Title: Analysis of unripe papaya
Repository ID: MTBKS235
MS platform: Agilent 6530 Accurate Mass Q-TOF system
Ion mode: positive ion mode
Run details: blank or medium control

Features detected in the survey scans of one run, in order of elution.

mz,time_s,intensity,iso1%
149.025,2096,1.5e3,-
228.197,2097,2.2e3,-
438.375,2097,1.6e3,-
279.157,2097,1.5e3,-
482.398,2097,1.4e3,-
308.279,2097,1.3e3,-
149.023,2097,1.6e3,-
163.130,2097,1.5e3,-
115.085,2097,1.4e3,-
218.213,2098,1.3e3,-
185.093,2098,1.7e3,-
343.210,2098,1.3e3,-
420.320,2099,2.2e3,-
438.375,2099,1.4e3,-
158.964,2099,1.5e3,-
319.283,2099,1.2e3,-
218.211,2100,1.7e3,-
496.415,2101,1.4e3,-
694.141,2101,2.1e3,-
394.350,2101,1.9e3,-
230.248,2101,1.4e3,-
102.083,2101,1.3e3,-
424.357,2102,2.1e3,-
185.096,2102,1.4e3,-
473.329,2102,1.3e3,-
246.242,2102,1.2e3,-
336.309,2102,1.7e3,-
748.037,2102,1.7e3,-
350.325,2104,1.6e3,-
496.419,2104,1.2e3,-
226.180,2105,1.2e3,-
335.273,2106,1.3e3,-
312.362,2106,1.9e3,-
102.085,2106,1.3e3,-
424.356,2107,2.0e3,-
115.083,2107,1.4e3,-
748.037,2107,1.7e3,-
149.024,2107,1.5e3,-
408.310,2108,1.8e3,-
694.148,2108,1.7e3,-
644.479,2108,1.4e3,-
158.081,2108,1.3e3,-
230.247,2109,1.8e3,-
420.399,2109,1.5e3,-
163.134,2109,1.3e3,-
336.308,2109,1.4e3,-
308.279,2110,1.4e3,-
158.964,2110,1.4e3,-
279.160,2111,1.2e3,-
246.241,2112,1.2e3,-
158.153,2112,1.3e3,-
163.129,2113,1.2e3,-
115.087,2113,1.3e3,-
424.283,2113,1.2e3,-
616.461,2115,1.9e3,-
600.460,2115,1.4e3,-
408.312,2116,2.1e3,-
185.096,2117,1.6e3,-
158.081,2117,1.3e3,-
506.371,2117,1.4e3,-
641.588,2118,1.3e3,-
424.359,2118,1.9e3,-
424.360,2120,1.8e3,-
279.159,2120,1.7e3,-
694.141,2122,2.2e3,-
149.023,2122,1.8e3,-
193.144,2123,1.3e3,-
732.096,2123,1.3e3,-
512.414,2123,1.5e3,-
600.462,2123,1.2e3,-
924.015,2124,2.3e3,-
391.284,2124,2.3e3,-
616.460,2124,1.9e3,-
274.273,2124,1.8e3,-
424.281,2124,1.5e3,-
452.393,2124,1.2e3,-
102.082,2124,1.3e3,-
228.195,2125,1.6e3,-
218.211,2125,1.7e3,-
438.371,2125,1.4e3,-
336.309,2126,1.7e3,-
335.278,2126,1.4e3,-
312.361,2126,1.2e3,-
185.096,2127,1.6e3,-
424.359,2127,1.7e3,-
158.081,2127,1.2e3,-
279.157,2127,1.4e3,-
694.142,2128,2.1e3,-
228.200,2128,1.6e3,-
600.464,2128,1.2e3,-
668.617,2128,2.4e3,-
102.085,2128,1.4e3,-
163.129,2129,1.3e3,-
228.195,2129,1.7e3,-
193.143,2129,1.6e3,-
444.394,2129,1.5e3,-
246.241,2129,1.5e3,-
279.161,2129,1.4e3,-
144.982,2131,1.6e3,-
308.278,2131,1.4e3,-
408.311,2132,2.3e3,-
185.099,2132,1.4e3,-
424.282,2132,1.3e3,-
149.022,2133,1.5e3,-
228.198,2133,1.6e3,-
163.128,2134,1.2e3,-
230.246,2134,1.6e3,-
424.359,2135,1.7e3,-
336.309,2135,1.4e3,-
185.094,2135,1.3e3,-
149.023,2135,1.8e3,-
163.131,2137,1.3e3,-
158.964,2137,1.7e3,-
279.160,2137,1.3e3,-
641.589,2138,1.5e3,-
441.344,2139,1.2e3,-
424.352,2140,1.3e3,-
616.462,2140,2.1e3,-
476.361,2140,1.3e3,-
352.305,2140,2.3e3,-
598.485,2140,1.3e3,-
403.232,2140,2.3e3,-
476.356,2140,1.7e3,-
246.241,2140,1.4e3,-
600.461,2140,1.3e3,-
452.384,2141,1.3e3,-
279.158,2142,1.4e3,-
102.083,2143,1.2e3,-
424.361,2143,1.6e3,-
433.332,2143,1.3e3,-
512.409,2144,1.3e3,-
616.467,2144,1.6e3,-
308.279,2145,1.6e3,-
218.211,2146,1.7e3,-
336.310,2146,1.5e3,-
600.451,2146,1.2e3,-
424.284,2146,1.2e3,-
924.014,2146,2.2e3,-
274.273,2146,1.9e3,-
114.091,2146,1.2e3,-
748.037,2147,1.8e3,-
246.242,2147,1.2e3,-
669.615,2147,1.2e3,-
468.383,2147,1.4e3,-
369.428,2147,1.6e3,-
228.196,2148,1.5e3,-
403.233,2149,2.1e3,-
185.093,2149,1.4e3,-
669.620,2149,1.2e3,-
424.356,2149,1.7e3,-
291.195,2150,2.0e3,-
179.069,2150,2.3e3,-
433.331,2150,1.2e3,-
512.415,2150,1.3e3,-
748.035,2151,1.6e3,-
468.387,2151,1.3e3,-
246.242,2152,1.3e3,-
616.462,2152,1.9e3,-
279.159,2152,1.5e3,-
512.409,2152,1.2e3,-
600.459,2152,1.7e3,-
401.339,2152,1.6e3,-
274.274,2153,1.6e3,-
336.311,2153,1.5e3,-
228.194,2155,1.5e3,-
102.082,2155,1.3e3,-
158.081,2156,1.2e3,-
193.145,2156,1.2e3,-
102.088,2157,1.4e3,-
274.272,2158,1.6e3,-
408.310,2158,2.1e3,-
228.197,2158,1.5e3,-
391.286,2159,2.5e3,-
642.508,2160,1.2e3,-
218.211,2160,1.8e3,-
308.279,2160,1.3e3,-
336.308,2160,1.3e3,-
924.014,2161,2.3e3,-
424.358,2161,1.6e3,-
572.433,2161,1.9e3,-
383.330,2162,1.5e3,-
417.338,2162,1.4e3,-
528.407,2163,2.1e3,-
441.343,2163,1.3e3,-
408.316,2163,2.0e3,-
476.359,2163,1.9e3,-
468.388,2164,1.3e3,-
694.142,2164,2.3e3,-
228.199,2165,1.3e3,-
401.340,2166,1.4e3,-
600.463,2166,1.3e3,-
616.461,2166,1.8e3,-
716.550,2166,1.5e3,-
158.964,2168,1.6e3,-
506.371,2168,1.2e3,-
230.246,2168,1.2e3,-
668.617,2168,2.1e3,-
408.308,2169,2.3e3,-
748.037,2169,2.0e3,-
149.023,2169,1.4e3,-
